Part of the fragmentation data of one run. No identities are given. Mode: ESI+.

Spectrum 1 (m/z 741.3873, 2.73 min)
105.041 3
126.091 3
188.083 2
292.130 2
293.185 2
323.023 2
333.189 3
338.017 2
347.172 3
349.149 3
351.117 3
384.654 4
393.185 2
414.127 3
435.105 3
504.236 3
569.184 2
569.707 2
584.159 2
640.386 3
674.654 3
741.390 100

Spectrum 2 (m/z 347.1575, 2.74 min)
121.062 7
124.069 8
126.091 10
133.082 23
149.055 7
155.096 6
166.085 10
180.093 11
199.129 8
224.137 8
227.136 7
240.082 7
240.192 6
258.093 6
281.124 6
285.061 8
295.087 7
307.073 7
307.116 7
318.141 8
345.172 17
347.159 100

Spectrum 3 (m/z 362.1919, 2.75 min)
89.055 5
99.021 5
140.077 5
143.092 4
166.080 6
180.086 5
186.027 5
194.159 7
196.103 5
197.110 5
201.093 5
211.089 5
246.914 4
249.097 4
259.115 5
289.110 4
318.149 6
319.177 5
344.164 5
360.184 9
360.243 8
362.192 100

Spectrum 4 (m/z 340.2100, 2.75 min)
87.037 10
89.055 25
111.071 9
126.080 8
133.083 17
155.101 12
163.071 41
164.065 20
164.100 11
165.072 11
176.032 8
182.079 30
231.092 14
234.104 8
237.059 8
267.146 8
280.179 8
306.073 12
332.696 8
337.101 12
338.107 100
338.151 13

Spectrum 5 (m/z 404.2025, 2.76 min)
83.045 4
99.040 4
134.062 3
151.031 3
188.097 3
216.089 3
238.065 3
248.048 3
254.114 3
305.904 3
318.139 4
330.141 3
338.168 4
345.179 3
347.149 3
351.123 4
369.147 3
371.695 3
386.183 3
397.729 3
402.199 7
404.200 100

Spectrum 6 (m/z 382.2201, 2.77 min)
87.037 23
89.055 27
100.056 29
117.085 23
133.081 100
144.077 68
166.097 29
180.097 22
195.121 24
199.087 22
210.118 29
229.016 24
238.105 24
261.141 22
301.137 25
303.168 55
337.146 22
359.655 24
360.693 26
373.207 37
380.175 57
380.208 44

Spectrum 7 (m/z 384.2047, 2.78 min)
109.060 3
114.105 5
133.083 9
134.085 5
155.081 3
199.096 3
204.084 3
210.116 3
232.123 3
252.079 3
257.121 3
267.131 3
305.175 4
306.093 3
313.188 3
322.197 3
349.102 3
381.206 3
381.695 5
382.196 4
382.682 3
384.204 100

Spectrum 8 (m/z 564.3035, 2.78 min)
181.048 8
182.090 13
240.120 6
247.050 6
254.111 6
255.123 5
272.124 15
293.184 7
321.155 5
337.108 18
386.005 5
436.234 7
474.272 18
532.650 5
547.269 6
547.288 7
556.211 7
561.315 6
562.245 8
562.285 7
562.340 11
564.305 100

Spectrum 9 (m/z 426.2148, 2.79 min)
89.058 2
102.046 1
166.088 3
177.113 1
188.108 2
205.067 2
231.130 2
252.131 2
261.118 2
274.136 3
296.156 2
353.183 2
357.128 2
395.106 1
401.688 1
415.224 2
416.228 2
423.199 2
423.709 6
424.178 2
424.234 3
426.215 100

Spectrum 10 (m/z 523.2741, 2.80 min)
89.055 19
126.088 7
133.081 10
175.096 7
195.121 7
239.147 10
248.087 8
271.073 8
272.132 8
287.160 9
361.143 10
368.214 7
393.087 11
393.222 8
437.221 7
480.144 7
486.229 9
504.228 7
520.262 16
520.771 9
521.272 10
523.272 100

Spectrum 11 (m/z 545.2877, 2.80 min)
89.055 7
133.083 11
175.094 3
177.112 4
217.110 4
263.082 3
318.163 3
337.102 3
337.116 3
417.200 3
431.122 3
457.146 3
528.281 3
534.302 6
535.298 3
542.279 20
542.774 10
542.817 3
543.258 4
543.324 3
543.782 4
545.286 100

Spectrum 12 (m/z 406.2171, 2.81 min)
87.041 5
89.054 7
101.045 3
134.081 3
139.074 3
149.059 3
167.092 4
179.107 3
219.112 3
245.162 3
288.145 3
303.169 3
305.991 4
318.112 3
327.213 3
339.026 3
346.771 3
381.918 3
395.243 3
404.216 7
404.707 7
406.217 100

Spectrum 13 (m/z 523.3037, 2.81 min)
87.038 13
175.105 9
177.110 15
190.066 9
264.091 9
271.161 9
292.168 14
301.152 13
333.127 13
335.120 9
337.103 100
338.103 22
343.109 14
365.163 9
381.150 9
387.113 9
390.168 15
400.159 14
402.182 11
501.290 9
520.244 17
521.274 17

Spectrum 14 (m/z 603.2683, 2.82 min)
227.058 7
245.066 7
246.075 2
263.078 12
264.082 3
415.164 100
416.166 15
417.167 6
433.166 7
489.070 2
548.635 2
566.294 2
567.301 3
600.316 3
600.371 3
601.298 2

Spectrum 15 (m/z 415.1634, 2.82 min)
87.040 8
89.056 31
111.038 10
132.078 10
166.086 14
179.037 9
180.103 12
191.110 8
209.046 10
227.060 34
233.139 8
245.069 65
253.153 9
263.080 73
264.088 16
281.089 8
333.694 8
368.092 8
388.132 8
395.226 7
396.179 8
415.166 100

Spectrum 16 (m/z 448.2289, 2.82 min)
89.054 3
116.062 3
179.110 3
180.102 4
236.124 4
301.121 4
303.135 3
303.165 4
305.182 4
319.151 3
351.053 3
377.833 3
397.148 3
404.176 4
415.174 5
423.249 3
438.227 3
445.234 5
445.715 10
446.201 3
446.328 6
448.229 100

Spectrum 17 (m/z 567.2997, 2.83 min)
89.054 6
133.085 9
137.059 2
177.110 6
195.124 3
305.158 2
337.115 2
337.143 2
341.187 2
364.137 2
402.185 3
532.316 2
549.187 2
556.301 4
556.810 4
564.248 4
564.294 11
564.791 9
565.226 3
565.301 6
565.796 2
567.299 100

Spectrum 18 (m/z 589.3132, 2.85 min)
87.039 4
89.056 5
133.081 4
177.111 3
180.101 4
217.103 2
243.114 2
287.150 3
305.155 3
345.170 3
437.248 2
448.259 2
470.259 2
481.265 2
578.327 3
578.817 3
579.320 3
586.304 27
586.799 9
587.230 2
587.307 6
589.313 100

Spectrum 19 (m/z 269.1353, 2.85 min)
101.056 6
136.069 10
138.100 5
150.088 5
157.095 8
160.034 6
195.093 8
209.118 9
213.086 10
219.172 7
223.079 6
223.138 9
224.128 7
229.022 7
231.098 9
244.112 6
245.071 6
249.062 7
266.108 8
267.093 6
267.127 7
269.134 100

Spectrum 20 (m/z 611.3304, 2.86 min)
89.052 3
111.039 2
133.084 3
157.087 2
180.100 3
305.185 2
306.111 4
343.166 4
344.175 3
345.181 5
371.230 2
393.213 2
437.229 2
470.273 6
471.272 3
486.256 3
600.333 5
600.825 4
608.320 12
608.819 8
609.331 12
611.329 100

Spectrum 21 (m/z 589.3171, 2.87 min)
87.041 5
89.054 16
133.082 29
177.108 9
181.052 5
181.103 5
195.121 8
199.099 5
239.149 6
283.173 6
287.145 6
331.171 9
345.179 13
371.225 6
375.195 6
536.302 5
578.327 6
578.821 6
586.303 20
586.795 5
587.311 7
589.311 100

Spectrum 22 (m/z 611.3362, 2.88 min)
87.040 3
89.054 6
133.081 9
177.107 3
180.102 4
305.182 5
306.112 3
337.102 2
345.180 9
470.266 8
471.271 4
484.244 2
486.257 6
487.265 2
550.489 2
600.329 2
600.842 3
608.312 18
608.818 7
609.326 11
609.819 4
611.331 100

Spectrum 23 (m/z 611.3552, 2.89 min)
87.040 27
89.056 41
133.084 100
177.111 48
180.101 47
195.122 29
221.137 22
243.125 18
243.152 20
303.167 32
345.177 29
419.228 18
426.251 22
433.195 18
437.238 19
463.250 20
470.257 17
600.844 18
608.326 53
608.828 39
609.267 27
609.315 93

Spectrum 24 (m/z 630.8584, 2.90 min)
81.029 20
89.054 58
133.083 100
177.105 33
180.106 24
181.049 50
243.124 19
305.161 30
305.183 37
319.159 22
343.169 52
344.173 25
385.213 17
489.247 19
562.280 17
567.328 20
594.724 18
622.345 44
622.866 18
627.285 17
628.343 37
629.355 36

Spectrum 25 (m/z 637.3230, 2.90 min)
89.054 1
133.082 1
177.112 1
197.109 1
270.132 1
271.142 1
283.143 1
343.165 10
344.172 25
345.176 6
468.251 2
469.257 8
470.261 3
471.265 1
512.240 6
513.246 1
633.359 1
633.842 5
634.349 2
634.841 1
635.312 2
637.323 100

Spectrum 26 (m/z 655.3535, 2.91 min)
89.055 3
125.062 2
133.082 9
173.077 2
177.109 4
180.104 2
181.096 2
269.153 2
337.105 5
338.115 4
349.189 3
437.235 2
547.268 2
550.301 2
644.355 6
644.865 6
645.358 4
652.347 10
652.858 8
653.352 7
653.845 3
655.352 100

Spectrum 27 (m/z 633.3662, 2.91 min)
87.038 4
89.055 19
133.082 11
175.098 5
177.112 5
180.097 5
195.122 5
243.120 4
343.163 54
344.174 100
345.186 10
468.257 8
469.257 35
470.263 5
512.239 31
578.326 4
580.347 4
622.829 4
630.326 16
630.826 8
631.266 5
631.331 8

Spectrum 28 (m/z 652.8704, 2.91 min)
89.055 84
133.084 71
155.066 13
177.112 20
180.103 20
217.109 14
239.150 16
327.203 17
337.105 100
338.105 41
349.180 17
350.186 15
393.205 12
471.251 13
525.292 26
622.344 16
644.360 35
644.857 17
645.361 30
650.311 14
651.222 13
651.290 18

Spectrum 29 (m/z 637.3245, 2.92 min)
177.110 2
180.100 3
181.105 1
206.084 1
223.122 1
285.159 2
343.164 11
344.173 35
345.177 5
468.248 1
469.258 9
470.267 4
471.262 2
512.240 5
513.229 1
529.199 1
618.209 1
633.843 5
634.334 4
635.228 1
635.320 2
637.323 100

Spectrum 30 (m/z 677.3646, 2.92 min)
89.055 2
133.082 5
177.111 6
180.103 2
331.176 3
337.107 4
349.177 2
350.118 2
362.152 3
365.131 4
366.139 4
437.238 2
481.263 3
487.195 2
525.291 3
666.376 6
666.870 5
667.379 4
674.355 18
674.856 14
675.361 10
677.365 100

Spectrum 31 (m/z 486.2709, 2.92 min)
89.053 5
133.086 3
144.072 2
166.087 3
177.108 3
178.093 4
180.098 6
181.103 4
182.090 11
196.107 23
210.120 4
254.150 3
291.168 3
343.186 2
361.188 52
361.238 4
362.189 14
429.094 2
468.240 3
483.266 3
484.275 3
486.270 100

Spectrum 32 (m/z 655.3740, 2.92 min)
89.056 100
126.085 17
131.067 24
133.086 94
155.066 21
177.110 59
259.152 21
287.144 18
305.152 24
327.204 33
337.103 72
341.148 31
371.207 31
371.233 45
466.202 18
532.188 20
644.362 43
644.861 26
652.337 71
652.851 79
653.354 24
653.833 20

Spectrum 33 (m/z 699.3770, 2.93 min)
89.062 2
133.082 6
166.088 2
177.110 2
221.136 2
273.153 2
275.108 2
276.082 2
276.146 2
287.145 2
375.205 2
493.148 2
493.174 2
525.296 2
601.274 2
688.335 2
688.384 6
689.385 2
696.366 18
696.870 23
697.368 8
699.377 100

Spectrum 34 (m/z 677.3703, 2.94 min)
89.054 10
95.047 6
133.083 13
177.108 5
199.088 5
221.139 4
283.170 4
287.147 4
325.178 4
327.205 5
331.170 6
337.113 4
354.118 4
365.128 4
371.222 4
644.870 4
666.368 7
666.874 5
674.355 10
674.865 17
675.387 4
677.365 100

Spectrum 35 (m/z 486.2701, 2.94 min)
166.092 4
180.097 3
182.092 3
196.108 25
197.114 5
230.066 9
233.095 3
287.150 4
301.165 5
303.168 3
304.121 4
343.177 4
346.101 3
349.133 4
350.141 4
361.185 54
362.184 9
363.194 4
423.255 3
437.240 3
484.213 4
486.271 100

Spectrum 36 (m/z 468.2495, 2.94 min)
194.083 15
222.134 9
232.779 8
252.159 8
271.144 9
273.065 14
273.146 8
275.139 8
316.304 9
321.124 10
326.115 9
338.700 8
343.160 27
344.173 82
345.171 30
346.123 9
347.184 8
363.142 8
365.134 8
400.167 10
405.217 8
468.248 100

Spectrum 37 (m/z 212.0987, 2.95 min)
105.029 29
106.032 2
149.057 100
150.060 10

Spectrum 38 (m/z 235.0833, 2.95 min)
105.029 7
157.100 4
199.079 4
213.922 4
225.046 6
233.078 100
235.084 90

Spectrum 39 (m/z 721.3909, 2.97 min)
89.055 7
133.084 15
175.109 4
177.111 15
178.110 4
180.099 5
287.148 11
289.163 6
327.198 5
331.168 7
353.200 5
371.223 5
472.221 7
482.273 5
529.951 5
583.249 5
655.408 5
710.390 15
718.377 24
718.886 21
719.411 8
721.395 100

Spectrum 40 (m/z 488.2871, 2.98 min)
128.066 1
160.081 1
166.094 1
178.095 7
180.097 4
184.107 3
196.106 49
197.110 10
277.103 1
293.182 1
305.189 2
345.184 1
360.098 1
361.187 2
364.131 1
424.700 1
470.268 1
474.355 21
475.365 2
486.272 2
486.586 1
488.288 100

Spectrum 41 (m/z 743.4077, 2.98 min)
87.039 6
129.073 4
133.082 14
134.088 9
177.114 11
221.135 6
239.148 4
283.166 5
375.198 4
475.256 4
528.360 4
622.565 4
637.180 5
673.885 4
688.761 4
721.412 5
731.322 4
733.912 4
740.401 17
740.906 8
741.413 8
743.405 100

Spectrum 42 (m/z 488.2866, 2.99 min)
89.054 2
164.923 2
166.086 1
168.088 1
178.093 7
180.098 8
184.109 4
196.105 43
197.108 4
233.081 2
293.192 2
321.181 1
345.151 2
367.168 2
373.078 2
470.242 2
472.249 2
474.354 13
485.215 1
486.239 2
486.272 3
488.287 100

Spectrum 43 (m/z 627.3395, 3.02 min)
89.055 18
180.098 30
209.119 11
303.171 20
304.168 11
332.165 15
339.131 13
344.182 12
377.173 29
500.241 12
502.256 47
503.251 30
539.922 11
592.314 16
594.234 12
609.328 21
624.038 100
624.371 23
625.033 32
625.312 30
625.399 13
627.341 55

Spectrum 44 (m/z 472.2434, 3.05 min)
124.073 12
126.089 17
166.082 11
180.100 100
181.105 9
182.074 8
201.163 8
220.034 10
220.128 12
260.080 8
293.189 12
294.195 13
299.955 8
303.170 89
305.184 26
347.160 67
350.117 8
380.668 8
469.268 17
470.213 9
470.265 23
472.244 93

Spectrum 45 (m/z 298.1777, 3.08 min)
83.081 26
108.077 3
124.071 4
126.087 100
127.090 9
133.096 2
150.088 4
152.067 2
166.085 14
167.086 5
178.083 3
180.098 5
211.120 6
212.131 3
225.138 3
268.173 5
269.129 3
270.137 2
285.161 10
286.159 4
288.131 2
298.179 51

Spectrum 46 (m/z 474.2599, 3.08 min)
168.099 3
180.100 100
181.104 15
184.093 3
293.187 9
305.186 33
306.193 4
307.196 3
326.157 6
472.254 4
474.261 59

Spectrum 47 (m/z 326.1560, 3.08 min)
81.063 7
83.063 7
126.086 15
134.083 8
167.021 9
169.074 9
174.102 7
198.052 10
228.103 10
255.104 14
261.178 7
265.253 10
283.144 8
285.276 8
293.089 10
302.137 8
304.135 8
307.192 7
311.101 9
319.388 9
324.077 7
326.155 100

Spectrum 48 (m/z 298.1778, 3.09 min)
83.081 35
84.082 2
105.026 2
124.069 2
126.088 100
127.090 8
166.084 32
180.098 5
212.128 6
213.140 6
219.099 4
259.160 3
266.330 2
268.163 6
269.124 2
271.149 2
272.153 6
273.153 3
281.083 2
284.157 3
285.157 9
298.180 43

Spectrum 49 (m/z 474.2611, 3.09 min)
168.100 8
173.097 7
180.100 100
181.077 5
191.105 35
192.107 7
219.102 25
255.132 5
293.183 9
305.187 48
320.133 5
323.679 5
326.155 10
349.107 6
354.090 5
402.142 5
454.164 6
457.227 7
460.200 5
466.730 5
472.256 8
474.259 70

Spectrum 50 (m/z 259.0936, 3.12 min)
126.083 1
141.072 1
145.095 1
146.067 1
149.054 2
149.092 2
159.117 1
175.106 1
187.112 1
195.134 1
229.133 1
231.901 1
232.076 2
240.159 1
252.939 1
259.093 100

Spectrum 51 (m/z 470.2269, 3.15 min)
85.025 9
180.102 23
200.085 11
225.180 13
247.054 8
261.036 9
264.141 9
268.108 8
313.166 13
313.204 9
327.122 9
335.060 10
345.146 100
376.705 9
382.691 8
396.126 20
400.662 9
416.215 8
427.181 9
459.791 10
468.259 18
468.313 12

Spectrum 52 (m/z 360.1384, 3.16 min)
86.088 7
114.075 8
117.055 6
131.028 10
141.053 7
157.077 8
163.070 11
170.084 7
176.059 8
213.055 7
229.043 7
274.148 7
283.093 53
284.095 18
285.092 7
288.075 8
298.144 9
299.092 7
318.134 9
342.123 14
358.224 9
360.141 100

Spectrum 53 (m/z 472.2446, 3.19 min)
166.084 7
180.101 5
214.111 4
287.135 4
291.164 4
292.124 4
293.186 4
303.178 3
329.159 5
330.140 6
344.171 3
345.136 3
345.193 3
347.103 5
347.160 33
348.160 6
411.118 3
412.220 4
416.242 4
469.245 3
470.241 6
472.243 100

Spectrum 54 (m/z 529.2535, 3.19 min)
121.085 8
126.083 12
180.099 100
181.104 18
182.105 12
207.151 9
223.132 8
235.094 9
293.188 20
294.189 9
303.170 10
305.186 20
344.158 17
347.160 9
387.210 10
402.195 10
404.175 21
511.253 10
526.288 9
527.229 10
527.288 13
529.254 60

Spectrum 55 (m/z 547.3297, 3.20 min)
168.103 4
225.137 4
233.078 4
255.151 4
271.140 6
272.144 4
297.161 10
298.167 23
299.164 6
300.170 6
303.167 5
315.170 4
337.103 11
420.230 7
421.233 9
422.240 23
423.253 10
529.265 4
531.300 4
544.303 4
545.312 13
547.331 100

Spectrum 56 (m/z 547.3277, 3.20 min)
165.082 1
168.100 1
180.102 1
225.141 1
272.154 5
283.138 1
297.161 8
298.124 1
298.168 15
299.170 5
337.108 4
421.215 1
422.243 21
423.251 7
424.260 2
439.177 1
493.337 1
506.218 1
533.290 1
545.237 1
545.312 9
547.328 100

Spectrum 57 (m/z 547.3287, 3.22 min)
180.100 2
211.122 1
225.136 2
239.154 1
271.140 2
272.151 4
273.153 1
283.151 1
297.157 7
298.166 21
299.174 4
337.102 6
406.201 1
421.240 2
422.242 15
423.249 6
424.253 1
425.262 1
484.262 1
545.311 8
545.807 1
547.329 100

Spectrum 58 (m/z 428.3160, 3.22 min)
118.086 13
134.088 8
150.047 9
161.096 8
171.119 9
176.100 10
215.142 9
225.143 9
243.111 8
253.127 9
257.164 15
335.201 9
345.164 11
366.151 9
375.224 9
383.199 10
398.169 9
401.177 9
412.325 15
420.198 11
426.289 16
428.319 100

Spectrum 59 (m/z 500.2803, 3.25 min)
134.090 2
160.103 2
161.128 3
168.100 3
210.075 2
210.109 2
220.081 3
291.168 2
293.183 2
303.171 3
307.200 2
309.102 2
329.190 2
358.165 3
375.155 6
380.332 24
381.331 10
382.348 2
464.225 3
497.176 2
497.230 3
500.280 100

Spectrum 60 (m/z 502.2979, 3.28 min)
145.094 11
149.109 11
180.070 8
180.106 14
184.099 8
189.164 9
195.155 11
199.139 8
210.073 14
217.093 10
293.187 24
295.151 8
303.158 11
316.103 8
345.141 16
347.135 9
375.155 13
382.347 31
407.252 12
455.307 8
500.277 61
502.299 100

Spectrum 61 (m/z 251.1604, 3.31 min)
140.991 5
174.096 4
199.026 7
210.111 6
216.074 6
221.105 7
226.101 10
233.151 5
241.129 9
251.160 100

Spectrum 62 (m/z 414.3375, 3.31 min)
124.072 10
126.093 10
180.098 10
182.081 10
228.111 18
233.170 9
236.125 10
260.110 10
289.163 11
303.176 14
308.195 15
334.079 10
338.197 10
351.689 10
361.235 16
372.190 10
397.255 14
398.276 11
401.683 10
404.690 11
412.230 12
414.340 100

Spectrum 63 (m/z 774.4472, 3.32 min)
167.074 4
180.101 15
183.111 5
303.169 5
345.173 7
345.207 8
357.177 19
358.183 7
372.207 4
394.192 5
474.160 5
482.269 7
567.719 6
577.308 5
595.350 6
643.232 5
649.324 8
649.365 8
704.306 4
772.374 4
772.414 6
774.445 100

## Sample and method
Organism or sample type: Homo sapiens
MS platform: maXis
Clinical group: healthy
Material: feces
Data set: DrugMetabolism
Keywords: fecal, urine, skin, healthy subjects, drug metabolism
